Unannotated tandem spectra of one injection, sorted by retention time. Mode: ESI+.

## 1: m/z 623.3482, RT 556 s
141.057, 0.10 / 211.244, 0.09 / 235.914, 0.09 / 243.942, 0.22 / 284.288, 0.09 / 340.367, 0.09 / 459.213, 0.18 / 462.249, 0.11 / 476.220, 0.10 / 477.233, 0.10 / 485.230, 0.14 / 491.246, 0.12 / 503.251, 0.17 / 507.243, 0.09 / 513.226, 0.14 / 517.259, 0.15 / 517.777, 0.12 / 526.862, 0.11 / 530.262, 0.11 / 531.231, 0.11 / 535.277, 0.18 / 536.273, 0.09 / 545.255, 1.00 / 546.255, 0.42 / 546.300, 0.10 / 547.262, 0.11 / 550.263, 0.12 / 564.264, 0.12 / 565.280, 0.11 / 573.252, 0.35 / 574.251, 0.34 / 577.283, 0.16 / 591.253, 0.10 / 592.273, 0.12 / 605.280, 0.36 / 606.275, 0.35

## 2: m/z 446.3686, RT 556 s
121.061, 0.55 / 208.092, 0.57 / 226.950, 0.44 / 243.942, 0.57 / 252.070, 0.59 / 262.993, 0.69 / 279.198, 0.55 / 371.881, 0.59 / 378.898, 0.67 / 383.174, 0.55 / 398.276, 0.53 / 398.792, 0.61 / 404.287, 0.56 / 406.255, 0.56 / 406.761, 1.00 / 407.258, 0.77 / 416.272, 0.68 / 428.310, 0.55 / 444.100, 0.57 / 444.331, 0.68

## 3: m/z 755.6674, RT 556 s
78.891, 0.08 / 114.053, 0.18 / 122.101, 0.08 / 150.056, 0.09 / 176.026, 0.08 / 226.959, 0.11 / 262.922, 0.07 / 265.253, 0.20 / 336.410, 0.06 / 360.286, 0.05 / 377.949, 0.07 / 378.300, 1.00 / 379.169, 0.11 / 379.301, 0.32 / 379.915, 0.07 / 380.299, 0.06 / 382.345, 0.09 / 388.442, 0.07 / 400.281, 0.21 / 416.240, 0.08 / 445.321, 0.07 / 446.328, 0.08 / 510.387, 0.08 / 555.953, 0.07 / 562.423, 0.07 / 566.479, 0.08 / 570.530, 0.07 / 580.842, 0.07 / 694.818, 0.09 / 739.340, 0.07 / 752.487, 0.10 / 752.535, 0.08 / 752.985, 0.14

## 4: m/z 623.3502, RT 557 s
407.222, 0.05 / 421.242, 0.07 / 422.243, 0.07 / 459.217, 0.09 / 460.218, 0.04 / 472.224, 0.04 / 477.227, 0.09 / 478.232, 0.05 / 485.232, 0.05 / 486.210, 0.10 / 490.239, 0.06 / 499.209, 0.08 / 503.244, 0.07 / 504.234, 0.06 / 513.225, 0.07 / 514.233, 0.04 / 518.253, 0.05 / 522.228, 0.04 / 535.270, 0.12 / 536.269, 0.04 / 545.254, 1.00 / 546.257, 0.50 / 547.264, 0.13 / 564.271, 0.08 / 565.273, 0.07 / 573.250, 0.34 / 574.250, 0.11 / 605.275, 0.42 / 606.279, 0.20 / 607.285, 0.06

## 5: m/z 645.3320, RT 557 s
121.105, 0.26 / 139.112, 0.23 / 167.137, 0.22 / 226.946, 0.29 / 259.161, 0.20 / 284.298, 0.29 / 285.117, 0.21 / 321.250, 0.21 / 442.864, 0.20 / 446.313, 0.21 / 484.241, 0.19 / 487.210, 0.21 / 499.202, 0.31 / 527.205, 0.29 / 535.272, 0.21 / 537.230, 0.23 / 538.231, 0.21 / 539.201, 0.20 / 540.249, 0.23 / 545.247, 0.21 / 547.282, 0.21 / 552.777, 0.20 / 569.245, 0.54 / 570.263, 0.35 / 571.258, 0.19 / 585.245, 1.00 / 586.252, 0.42 / 587.258, 0.31 / 587.306, 0.19 / 595.223, 0.43 / 606.258, 0.21 / 613.245, 0.40 / 614.251, 0.23 / 627.256, 0.61 / 632.630, 0.19 / 643.032, 0.21

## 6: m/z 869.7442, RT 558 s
158.961, 0.08 / 180.094, 0.08 / 189.169, 0.06 / 209.896, 0.07 / 218.924, 0.06 / 226.949, 0.11 / 233.871, 0.06 / 253.057, 0.08 / 262.916, 0.06 / 267.237, 0.06 / 293.991, 0.07 / 320.858, 0.07 / 327.864, 0.08 / 329.104, 0.06 / 362.932, 0.06 / 365.809, 0.09 / 378.305, 0.06 / 380.871, 0.06 / 400.276, 0.17 / 430.912, 0.08 / 446.321, 1.00 / 447.329, 0.32 / 448.330, 0.11 / 451.211, 0.07 / 486.876, 0.06 / 494.554, 0.12 / 496.574, 0.06 / 498.907, 0.06 / 500.323, 0.08 / 507.268, 0.07 / 525.425, 0.06 / 645.269, 0.10 / 645.810, 0.06 / 670.453, 0.06 / 786.756, 0.06 / 867.569, 0.08

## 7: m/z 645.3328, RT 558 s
207.095, 0.39 / 226.954, 0.64 / 238.912, 0.44 / 242.930, 0.43 / 266.122, 0.39 / 304.888, 0.40 / 306.906, 0.51 / 321.250, 0.39 / 326.036, 0.54 / 362.924, 0.40 / 367.100, 0.44 / 433.236, 0.39 / 452.517, 0.41 / 483.221, 0.44 / 506.931, 0.43 / 509.255, 0.45 / 510.324, 0.43 / 526.784, 0.47 / 537.230, 1.00 / 538.246, 0.48 / 540.229, 0.40 / 541.207, 0.46 / 543.260, 0.64 / 565.139, 0.46 / 569.242, 0.62 / 570.273, 0.40 / 585.241, 0.89 / 586.253, 0.50 / 587.260, 0.64 / 613.240, 0.62 / 614.230, 0.58 / 627.249, 0.62 / 628.264, 0.66 / 629.305, 0.39 / 638.196, 0.44 / 642.940, 0.44

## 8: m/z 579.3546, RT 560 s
95.086, 0.57 / 192.953, 0.44 / 226.949, 0.97 / 229.000, 0.52 / 233.101, 0.49 / 235.126, 0.53 / 238.141, 0.53 / 242.928, 0.49 / 246.085, 0.41 / 290.185, 0.41 / 305.239, 0.42 / 306.902, 0.45 / 341.252, 0.52 / 434.239, 0.41 / 437.225, 0.51 / 451.274, 0.59 / 460.241, 0.46 / 463.219, 0.72 / 469.313, 0.47 / 476.256, 0.44 / 478.900, 0.46 / 480.247, 0.47 / 487.240, 0.55 / 494.257, 0.45 / 507.290, 0.42 / 523.291, 1.00 / 531.232, 0.45 / 534.259, 0.60 / 535.326, 0.49 / 537.276, 0.42 / 561.284, 0.80 / 562.295, 0.57 / 576.378, 0.43 / 577.402, 0.71 / 577.443, 0.54 / 577.523, 0.57

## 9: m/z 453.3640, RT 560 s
114.090, 0.68 / 139.147, 0.69 / 147.116, 0.75 / 186.103, 1.00 / 271.033, 0.69 / 301.168, 0.64 / 315.219, 0.66 / 320.886, 0.63 / 363.359, 0.51 / 371.210, 0.59 / 389.313, 0.73 / 406.863, 0.97 / 411.318, 0.88 / 448.168, 0.59 / 450.332, 0.69 / 451.329, 0.76

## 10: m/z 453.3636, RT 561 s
133.086, 0.55 / 171.137, 0.45 / 171.817, 0.49 / 195.071, 0.52 / 205.118, 0.62 / 215.155, 0.51 / 219.207, 0.55 / 270.912, 0.56 / 288.922, 0.68 / 319.146, 0.52 / 363.363, 0.38 / 364.361, 0.81 / 383.836, 0.53 / 384.183, 0.53 / 385.241, 0.51 / 391.255, 0.45 / 397.276, 0.45 / 404.863, 0.48 / 413.302, 0.49 / 430.478, 0.48 / 437.412, 1.00 / 438.412, 0.51 / 451.223, 0.52 / 451.302, 0.58 / 451.354, 0.48

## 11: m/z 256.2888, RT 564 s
107.086, 0.62 / 114.912, 0.60 / 134.929, 0.68 / 139.986, 0.95 / 155.144, 0.82 / 169.983, 0.73 / 188.025, 0.60 / 191.990, 0.73 / 212.127, 0.65 / 215.035, 0.65 / 222.020, 0.92 / 228.150, 0.92 / 231.061, 0.67 / 231.161, 0.88 / 237.187, 0.75 / 238.150, 1.00 / 238.187, 0.72 / 238.260, 0.58

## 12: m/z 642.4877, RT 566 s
158.971, 0.34 / 199.126, 0.31 / 210.042, 0.34 / 226.954, 0.55 / 261.176, 0.33 / 263.129, 0.37 / 264.120, 0.33 / 265.136, 0.35 / 279.151, 0.36 / 280.072, 0.39 / 288.921, 0.88 / 301.171, 0.45 / 301.931, 0.34 / 362.926, 0.34 / 383.173, 0.34 / 383.340, 0.30 / 419.236, 0.34 / 430.911, 0.34 / 439.153, 0.36 / 469.364, 0.33 / 498.917, 0.31 / 510.846, 0.32 / 535.353, 0.32 / 569.289, 0.31 / 572.241, 0.32 / 601.058, 0.31 / 606.409, 0.33 / 616.295, 0.40 / 620.144, 0.33 / 624.711, 0.40 / 631.418, 0.31 / 632.443, 0.32 / 639.402, 1.00 / 640.384, 0.31 / 640.442, 0.97 / 640.939, 0.54

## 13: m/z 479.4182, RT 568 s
74.963, 0.35 / 112.076, 0.35 / 135.059, 0.36 / 143.028, 0.33 / 224.029, 0.35 / 231.174, 0.40 / 274.233, 0.40 / 288.930, 0.39 / 293.159, 0.39 / 307.217, 0.37 / 316.192, 0.38 / 321.247, 0.50 / 333.875, 0.43 / 335.189, 0.42 / 340.242, 0.31 / 346.792, 0.31 / 351.248, 0.54 / 352.260, 0.34 / 366.255, 0.33 / 369.231, 0.31 / 377.267, 0.46 / 378.271, 1.00 / 379.277, 0.31 / 382.310, 0.32 / 390.354, 0.45 / 392.271, 0.31 / 400.272, 0.58 / 401.292, 0.64 / 421.374, 0.37 / 424.108, 0.41 / 439.317, 0.39 / 443.363, 0.44 / 447.192, 0.37 / 449.935, 0.35 / 462.357, 0.32 / 477.326, 0.32

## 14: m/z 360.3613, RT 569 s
105.069, 1.00 / 106.074, 0.29 / 134.064, 0.34 / 158.963, 0.33 / 167.036, 0.44 / 184.892, 0.41 / 186.932, 0.36 / 210.153, 0.30 / 226.950, 0.54 / 227.954, 0.31 / 264.124, 0.27 / 286.042, 0.37 / 291.778, 0.44 / 321.293, 0.31 / 325.706, 0.32

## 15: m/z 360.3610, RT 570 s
90.978, 0.18 / 105.070, 0.58 / 106.075, 0.21 / 111.118, 0.21 / 122.094, 1.00 / 133.086, 0.27 / 158.963, 0.58 / 212.243, 0.18 / 226.952, 0.83 / 227.960, 0.19 / 232.091, 0.22 / 247.150, 0.17 / 256.270, 0.21 / 262.738, 0.17 / 314.844, 0.34 / 318.141, 0.27 / 320.288, 0.17 / 323.157, 0.22 / 326.964, 0.20 / 334.948, 0.23 / 358.317, 0.12 / 358.369, 0.22 / 358.686, 0.18

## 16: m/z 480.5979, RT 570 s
141.952, 0.58 / 149.092, 0.60 / 226.954, 0.68 / 228.267, 0.72 / 246.866, 0.68 / 254.277, 0.66 / 281.146, 0.60 / 341.245, 0.63 / 346.288, 0.66 / 368.246, 0.48 / 377.265, 1.00 / 379.292, 0.60 / 380.180, 0.75 / 382.306, 0.98 / 414.338, 0.55 / 434.940, 0.66 / 439.325, 0.42 / 440.315, 0.63 / 441.333, 0.68 / 455.128, 0.68 / 462.245, 0.58 / 463.366, 0.57 / 473.950, 0.65 / 478.539, 0.58

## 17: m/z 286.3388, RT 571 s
97.071, 0.40 / 105.067, 0.35 / 123.116, 0.39 / 147.116, 0.38 / 181.185, 0.45 / 207.132, 0.31 / 211.146, 0.40 / 217.035, 0.30 / 218.889, 0.33 / 218.921, 0.45 / 220.933, 0.39 / 238.171, 0.31 / 243.122, 0.40 / 247.175, 0.44 / 266.191, 0.29 / 284.298, 1.00 / 284.329, 0.40

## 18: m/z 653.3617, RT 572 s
226.954, 0.28 / 243.936, 0.26 / 266.277, 0.40 / 284.287, 0.33 / 285.294, 0.29 / 372.188, 0.28 / 398.081, 0.32 / 421.235, 0.47 / 422.242, 0.42 / 433.232, 0.34 / 449.277, 0.48 / 465.219, 0.40 / 476.274, 0.34 / 507.280, 0.32 / 508.276, 0.37 / 518.811, 0.30 / 521.282, 0.39 / 522.294, 0.39 / 535.258, 0.30 / 549.284, 0.78 / 551.274, 0.53 / 552.264, 0.66 / 553.296, 0.34 / 561.250, 0.34 / 564.281, 0.30 / 587.213, 0.26 / 606.236, 0.29 / 607.292, 0.26 / 620.414, 0.28 / 620.928, 0.31 / 632.630, 0.45 / 633.637, 0.39 / 634.643, 0.37 / 636.313, 0.36 / 650.638, 1.00 / 651.649, 0.82

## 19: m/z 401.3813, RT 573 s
92.125, 0.29 / 108.056, 0.26 / 119.085, 0.19 / 133.101, 0.21 / 135.077, 0.19 / 145.051, 0.20 / 145.099, 0.26 / 154.152, 0.21 / 155.084, 0.21 / 159.115, 0.26 / 162.100, 0.19 / 169.100, 0.19 / 174.832, 0.20 / 175.040, 0.24 / 175.077, 0.21 / 175.112, 0.36 / 177.126, 0.27 / 184.892, 0.19 / 196.176, 0.21 / 201.134, 0.33 / 208.213, 0.19 / 211.143, 0.38 / 215.175, 0.21 / 231.158, 0.19 / 238.166, 0.19 / 247.238, 0.21 / 259.847, 0.19 / 271.224, 0.21 / 299.231, 0.20 / 316.999, 0.22 / 334.348, 0.21 / 359.142, 0.21 / 383.330, 1.00 / 383.388, 0.23 / 399.258, 0.21 / 399.305, 0.48

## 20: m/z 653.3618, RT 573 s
109.109, 0.39 / 160.077, 0.32 / 212.165, 0.41 / 266.284, 0.48 / 284.293, 1.00 / 303.323, 0.33 / 310.315, 0.30 / 362.995, 0.35 / 402.217, 0.34 / 407.221, 0.56 / 422.246, 0.44 / 444.214, 0.30 / 447.908, 0.34 / 465.225, 0.44 / 492.223, 0.48 / 503.246, 0.79 / 504.258, 0.50 / 509.309, 0.30 / 537.281, 0.49 / 538.246, 0.45 / 548.281, 0.35 / 549.288, 0.66 / 550.312, 0.61 / 551.282, 0.32 / 552.265, 0.45 / 566.283, 0.81 / 593.268, 0.57 / 608.291, 0.31 / 617.256, 0.33 / 632.649, 0.81 / 633.623, 0.70 / 635.284, 0.68 / 636.288, 0.39 / 650.647, 0.72 / 650.902, 0.32 / 651.651, 0.66

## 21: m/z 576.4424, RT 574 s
135.054, 0.39 / 175.088, 0.47 / 224.146, 0.41 / 227.203, 0.35 / 237.150, 0.46 / 283.192, 0.36 / 296.360, 0.37 / 320.234, 0.38 / 330.894, 0.36 / 335.189, 0.37 / 337.276, 0.35 / 377.257, 0.35 / 455.329, 0.47 / 460.190, 0.37 / 461.231, 0.36 / 493.109, 0.40 / 507.147, 0.37 / 509.709, 0.39 / 518.352, 0.36 / 521.406, 0.44 / 522.306, 0.46 / 525.224, 0.36 / 528.321, 0.36 / 549.291, 0.60 / 558.382, 0.40 / 561.290, 1.00 / 562.287, 0.63 / 565.385, 0.46 / 565.906, 0.41 / 566.673, 0.54 / 571.429, 0.42 / 573.392, 0.54 / 573.500, 0.36 / 573.905, 0.52 / 574.402, 0.45 / 574.456, 0.58

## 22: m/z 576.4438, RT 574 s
106.954, 0.40 / 158.962, 0.37 / 207.092, 0.33 / 226.955, 1.00 / 229.154, 0.44 / 260.881, 0.33 / 285.242, 0.32 / 288.913, 0.40 / 362.929, 0.32 / 382.303, 0.39 / 386.852, 0.33 / 407.193, 0.33 / 407.920, 0.35 / 410.835, 0.32 / 413.347, 0.32 / 439.255, 0.37 / 441.893, 0.42 / 442.786, 0.32 / 444.861, 0.45 / 456.825, 0.43 / 457.233, 0.43 / 499.239, 0.37 / 504.316, 0.57 / 533.286, 0.32 / 538.043, 0.44 / 561.283, 0.61 / 562.288, 0.79 / 572.053, 0.47 / 573.329, 0.41 / 574.399, 0.32 / 574.466, 0.49 / 574.569, 0.34

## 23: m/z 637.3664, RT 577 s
362.925, 0.09 / 421.240, 0.09 / 422.246, 0.08 / 430.910, 0.07 / 459.220, 0.07 / 460.220, 0.08 / 477.231, 0.09 / 485.231, 0.08 / 486.214, 0.08 / 487.213, 0.08 / 499.211, 0.06 / 500.216, 0.07 / 503.242, 0.13 / 504.250, 0.06 / 513.233, 0.07 / 514.232, 0.07 / 517.253, 0.10 / 531.234, 0.06 / 535.267, 0.13 / 545.254, 1.00 / 546.256, 0.48 / 547.263, 0.16 / 549.290, 0.06 / 559.271, 0.52 / 560.275, 0.18 / 561.271, 0.08 / 563.264, 0.07 / 564.271, 0.19 / 565.279, 0.13 / 573.246, 0.49 / 574.250, 0.23 / 587.265, 0.17 / 588.270, 0.09 / 591.264, 0.07 / 619.292, 0.69 / 620.294, 0.27

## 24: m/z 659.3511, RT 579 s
263.145, 0.09 / 389.879, 0.09 / 401.352, 0.09 / 409.686, 0.09 / 445.247, 0.09 / 447.222, 0.09 / 456.230, 0.08 / 498.215, 0.12 / 499.209, 0.13 / 507.139, 0.11 / 521.192, 0.20 / 522.206, 0.14 / 537.227, 0.10 / 538.237, 0.19 / 540.760, 0.09 / 543.268, 0.12 / 547.272, 0.11 / 554.232, 0.13 / 563.217, 0.10 / 567.236, 0.09 / 569.253, 0.22 / 585.248, 1.00 / 586.253, 0.46 / 587.257, 0.54 / 588.265, 0.13 / 595.229, 0.13 / 599.256, 0.31 / 600.269, 0.13 / 613.246, 0.42 / 614.248, 0.10 / 615.290, 0.15 / 616.293, 0.12 / 620.288, 0.12 / 627.256, 0.13 / 641.267, 0.30 / 642.286, 0.16

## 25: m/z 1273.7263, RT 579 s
619.292, 0.19 / 620.289, 0.09 / 637.303, 1.00 / 638.306, 0.51 / 639.308, 0.09

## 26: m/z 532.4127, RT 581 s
158.959, 0.56 / 178.102, 0.49 / 199.124, 0.56 / 215.128, 0.54 / 226.946, 0.46 / 234.114, 0.47 / 250.184, 0.72 / 294.254, 0.47 / 294.933, 0.64 / 359.349, 0.46 / 392.310, 0.74 / 393.296, 0.64 / 395.226, 0.56 / 398.911, 0.60 / 401.287, 0.72 / 433.335, 0.54 / 450.991, 0.58 / 452.352, 0.45 / 456.347, 0.49 / 466.240, 0.50 / 499.358, 0.51 / 521.364, 1.00 / 522.346, 0.50 / 526.675, 0.55 / 529.356, 0.58 / 529.418, 0.64 / 529.826, 0.68 / 529.885, 0.49 / 530.379, 0.36 / 530.530, 0.37

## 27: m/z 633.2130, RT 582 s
226.948, 0.19 / 235.126, 0.14 / 294.937, 0.18 / 362.929, 0.18 / 421.236, 0.11 / 430.907, 0.10 / 450.522, 0.12 / 459.216, 0.16 / 472.221, 0.20 / 477.224, 0.12 / 478.239, 0.14 / 498.895, 0.15 / 499.896, 0.09 / 503.238, 0.10 / 504.235, 0.11 / 508.240, 0.11 / 517.245, 0.10 / 531.281, 0.11 / 535.265, 0.27 / 545.253, 1.00 / 545.363, 0.11 / 546.258, 0.19 / 547.264, 0.19 / 559.270, 0.39 / 560.267, 0.10 / 562.257, 0.13 / 565.279, 0.12 / 573.247, 0.45 / 574.249, 0.10 / 578.286, 0.11 / 587.273, 0.11 / 591.261, 0.15 / 610.292, 0.12 / 619.285, 0.24 / 620.296, 0.12 / 631.448, 0.15

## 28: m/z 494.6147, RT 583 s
154.926, 0.19 / 199.119, 0.18 / 226.952, 1.00 / 227.000, 0.16 / 242.284, 0.25 / 252.029, 0.16 / 256.267, 0.16 / 270.313, 0.21 / 277.114, 0.27 / 288.921, 0.38 / 288.984, 0.21 / 289.167, 0.18 / 290.966, 0.21 / 302.825, 0.18 / 307.849, 0.17 / 311.311, 0.17 / 317.659, 0.19 / 329.849, 0.16 / 346.300, 0.23 / 362.924, 0.22 / 370.291, 0.18 / 385.175, 0.26 / 413.841, 0.17 / 415.352, 0.18 / 425.818, 0.20 / 430.911, 0.22 / 442.208, 0.17 / 451.261, 0.18 / 451.313, 0.17 / 455.356, 0.36 / 463.770, 0.24 / 479.307, 0.17 / 486.921, 0.17 / 490.140, 0.19 / 491.061, 0.16 / 492.552, 0.97

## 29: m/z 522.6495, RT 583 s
155.020, 0.44 / 157.043, 0.36 / 166.084, 0.41 / 181.129, 0.37 / 200.891, 0.33 / 226.955, 0.47 / 227.069, 0.42 / 249.949, 0.33 / 254.144, 0.35 / 254.874, 0.37 / 270.316, 0.70 / 271.296, 0.33 / 271.329, 0.45 / 278.159, 0.36 / 279.119, 1.00 / 288.916, 0.32 / 294.906, 0.34 / 320.862, 0.43 / 329.924, 0.50 / 352.089, 0.37 / 386.852, 0.33 / 387.318, 0.33 / 387.980, 0.32 / 388.847, 0.40 / 388.890, 0.41 / 406.298, 0.32 / 437.455, 0.32 / 453.331, 0.33 / 462.259, 0.41 / 488.331, 0.35 / 488.841, 0.32 / 519.359, 0.35 / 519.440, 0.33 / 520.312, 0.40 / 520.545, 0.36 / 520.578, 0.88

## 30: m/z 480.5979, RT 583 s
107.965, 0.53 / 163.123, 0.56 / 181.083, 0.65 / 195.090, 0.53 / 203.032, 0.53 / 227.125, 0.59 / 243.284, 0.56 / 256.302, 0.51 / 270.307, 0.76 / 276.972, 0.53 / 277.181, 0.65 / 327.281, 0.59 / 357.147, 0.87 / 377.260, 0.51 / 382.190, 0.66 / 389.337, 0.66 / 390.343, 0.76 / 403.092, 0.65 / 403.316, 0.71 / 414.300, 0.60 / 431.503, 0.66 / 437.809, 0.75 / 478.532, 1.00

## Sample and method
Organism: Cyanobacteria
Instrument: maXis
Preparation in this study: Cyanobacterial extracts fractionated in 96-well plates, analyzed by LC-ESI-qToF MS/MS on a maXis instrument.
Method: LC-ESI-qToF MS/MS, maXis
Data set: Cyanobacteria
